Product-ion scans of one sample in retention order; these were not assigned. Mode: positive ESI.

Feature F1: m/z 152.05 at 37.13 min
strong (>30%): 152.0476 59.0740
medium (5-30%): 58.0662

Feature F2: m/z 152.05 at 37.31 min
strong (>30%): 152.0478 59.0740
medium (5-30%): 58.0662
weak (<5%): 62.0980 63.8141 107.8127 54.4188 57.1422 52.1806 50.8610

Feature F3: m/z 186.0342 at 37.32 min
strong (>30%): 88.0224 181.0296 163.0187
medium (5-30%): 83.0865 130.9395 113.1426

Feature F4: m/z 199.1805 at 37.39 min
strong (>30%): 74.0974 199.1809
medium (5-30%): 100.0765 111.1176 69.0707
weak (<5%): 83.0864 82.9684 156.0928 102.0127

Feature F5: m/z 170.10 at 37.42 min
strong (>30%): 170.0969 89.0717
medium (5-30%): 72.0453
weak (<5%): 83.0866 149.0861

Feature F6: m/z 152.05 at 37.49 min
strong (>30%): 152.0477
medium (5-30%): 59.0740 58.0661
weak (<5%): 111.9690 139.9996 75.9387

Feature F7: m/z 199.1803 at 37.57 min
strong (>30%): 74.0973 199.1809
medium (5-30%): 100.0764 69.0707 111.1176
weak (<5%): 81.9802 194.8690

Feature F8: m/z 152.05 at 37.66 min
strong (>30%): 152.0475 59.0739
medium (5-30%): 58.0661
weak (<5%): 145.8344 122.8696 62.9519 57.0201

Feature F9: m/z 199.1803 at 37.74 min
strong (>30%): 74.0973 100.0764
medium (5-30%): 199.1808 69.0708 111.1174
weak (<5%): 83.0866 59.9731 63.8966 90.8716

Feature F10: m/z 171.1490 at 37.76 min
strong (>30%): 171.1497 89.0717 72.0454
weak (<5%): 83.0863 114.9624

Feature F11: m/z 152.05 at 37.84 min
strong (>30%): 152.0476 59.0740
medium (5-30%): 58.0662
weak (<5%): 109.1014

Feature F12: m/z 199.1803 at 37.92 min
strong (>30%): 74.0973 199.1809
medium (5-30%): 100.0764 111.1177 69.0708
weak (<5%): 72.0450 97.9302 75.1011 78.8830

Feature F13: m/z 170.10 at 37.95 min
strong (>30%): 170.0967 89.0717
medium (5-30%): 72.0453
weak (<5%): 92.0503 90.1004

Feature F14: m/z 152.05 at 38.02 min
strong (>30%): 152.0475
medium (5-30%): 59.0740 58.0661
weak (<5%): 62.0469 65.0775

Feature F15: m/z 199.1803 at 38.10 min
strong (>30%): 74.0973
medium (5-30%): 100.0764 199.1815 69.0708 111.1173

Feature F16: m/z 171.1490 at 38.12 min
strong (>30%): 89.0717 171.1496 72.0452
medium (5-30%): 83.0863
weak (<5%): 53.9489

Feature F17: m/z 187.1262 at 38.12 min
strong (>30%): 88.0222 187.1264
medium (5-30%): 83.0863
weak (<5%): 142.0688 59.9911

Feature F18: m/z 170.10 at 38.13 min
strong (>30%): 170.0967 89.0717
medium (5-30%): 72.0454
weak (<5%): 93.0580 92.0501

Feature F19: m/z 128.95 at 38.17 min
strong (>30%): 128.9538
medium (5-30%): 62.9828 55.0553 86.0973 94.8765 74.8944

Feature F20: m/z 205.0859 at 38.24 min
strong (>30%): 149.0240
medium (5-30%): 116.0535 57.0709

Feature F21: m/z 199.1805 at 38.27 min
strong (>30%): 74.0974 100.0762
medium (5-30%): 199.1812 111.1174 69.0708
weak (<5%): 128.9896 83.0862 144.8204 54.0106

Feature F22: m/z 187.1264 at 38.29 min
strong (>30%): 88.0222 187.1268
medium (5-30%): 83.0862
weak (<5%): 130.9381 70.0724

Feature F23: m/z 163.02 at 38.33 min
strong (>30%): 163.0187
medium (5-30%): 105.0341 139.0187 68.2218 54.4542 65.4228 65.6633 52.8635

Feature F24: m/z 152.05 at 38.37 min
strong (>30%): 152.0475
medium (5-30%): 59.0739 58.0662
weak (<5%): 66.0592

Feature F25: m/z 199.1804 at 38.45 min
strong (>30%): 74.0973 199.1813 100.0763
medium (5-30%): 111.1175 69.0709

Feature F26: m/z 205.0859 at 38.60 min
strong (>30%): 149.0239
medium (5-30%): 116.0538 57.0709 68.3111 165.2678 196.2900 186.3558 112.2973 137.6586
weak (<5%): 67.4389 70.2861 51.4135

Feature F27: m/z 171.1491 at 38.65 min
strong (>30%): 171.1495 89.0716 72.0452
medium (5-30%): 83.0865

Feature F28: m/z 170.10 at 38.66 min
strong (>30%): 170.0969 89.0716
medium (5-30%): 72.0453
weak (<5%): 83.0863 92.0499

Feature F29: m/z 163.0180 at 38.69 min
strong (>30%): 163.0183
medium (5-30%): 105.0342 139.0184 119.0383 121.0084 97.0090 70.9370 97.9475

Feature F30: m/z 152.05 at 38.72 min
strong (>30%): 152.0476
medium (5-30%): 59.0740 58.0662
weak (<5%): 95.0862

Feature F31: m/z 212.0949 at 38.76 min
strong (>30%): 212.0956
medium (5-30%): 90.0923 88.0766 126.9403 86.9024 150.9801 61.9489

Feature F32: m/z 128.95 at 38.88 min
strong (>30%): 128.9539
medium (5-30%): 55.0554 62.9827 111.0446 69.0710 83.0863 83.0502

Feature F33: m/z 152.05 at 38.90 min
strong (>30%): 152.0478
medium (5-30%): 58.0663 59.0741
weak (<5%): 73.0240

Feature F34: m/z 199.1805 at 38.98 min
strong (>30%): 74.0974 100.0766
medium (5-30%): 199.1812 111.1176 69.0707
weak (<5%): 170.9390 157.8665

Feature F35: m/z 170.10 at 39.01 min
strong (>30%): 170.0964 89.0716 72.0453
medium (5-30%): 92.0500
weak (<5%): 127.9071

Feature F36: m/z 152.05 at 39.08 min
strong (>30%): 152.0475 59.0740
medium (5-30%): 58.0662
weak (<5%): 111.0451 58.9556

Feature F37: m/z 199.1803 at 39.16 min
strong (>30%): 74.0973 100.0763
medium (5-30%): 199.1812 69.0708 111.1173
weak (<5%): 139.0316 56.0405

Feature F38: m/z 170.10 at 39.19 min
strong (>30%): 170.0967 89.0717
medium (5-30%): 72.0453
weak (<5%): 59.2912 77.4970 76.8208 78.7436

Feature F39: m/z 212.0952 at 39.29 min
strong (>30%): 212.0957
medium (5-30%): 88.0766 141.9762 201.2517 161.0689 187.2374
weak (<5%): 51.9117

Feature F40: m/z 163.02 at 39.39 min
strong (>30%): 163.0185
medium (5-30%): 105.0341 148.0828 146.5935
weak (<5%): 56.1868

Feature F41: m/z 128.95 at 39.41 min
strong (>30%): 128.9538 62.9827
medium (5-30%): 55.0553 59.0502 60.9491 98.1369 69.0710

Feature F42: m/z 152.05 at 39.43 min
strong (>30%): 152.0477 59.0740
medium (5-30%): 58.0662

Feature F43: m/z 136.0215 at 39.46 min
strong (>30%): 136.0219
medium (5-30%): 95.0863 93.0707 99.8811
weak (<5%): 81.0708 85.0062

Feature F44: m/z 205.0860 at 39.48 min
strong (>30%): 149.0239
medium (5-30%): 57.0709 116.0533
weak (<5%): 70.9998

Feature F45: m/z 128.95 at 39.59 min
strong (>30%): 128.9539 62.9827
medium (5-30%): 55.0553 106.0626

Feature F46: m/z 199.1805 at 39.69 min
strong (>30%): 74.0973
medium (5-30%): 199.1812 100.0767 111.1175 69.0708
weak (<5%): 169.0015 65.0127

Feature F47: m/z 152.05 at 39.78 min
strong (>30%): 152.0476 59.0740
medium (5-30%): 58.0661
weak (<5%): 107.0859

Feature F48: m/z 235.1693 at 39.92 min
strong (>30%): 235.1698
medium (5-30%): 128.9538 179.1083 181.1254 89.9319 58.9169

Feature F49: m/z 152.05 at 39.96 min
strong (>30%): 152.0476 59.0739
medium (5-30%): 58.0662
weak (<5%): 97.0654 100.9315 113.0798

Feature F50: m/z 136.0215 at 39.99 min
strong (>30%): 136.0220
medium (5-30%): 81.0707 95.0865 131.1085
weak (<5%): 115.0685 74.0992

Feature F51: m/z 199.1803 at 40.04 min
strong (>30%): 74.0973 199.1810
medium (5-30%): 100.0763 69.0708 111.1171
weak (<5%): 105.1339 51.0628

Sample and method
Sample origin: Geodermatophilaceae_bacterium
MS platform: Q Exactive
Preparation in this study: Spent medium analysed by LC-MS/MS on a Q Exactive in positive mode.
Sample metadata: material: spent medium; treatment: bacterial isolate incubation in plant exudates; method: Q Exactive, positive mode, LC-MS/MS; strain: URHA0031
Project: Avena isolates exudates uptake
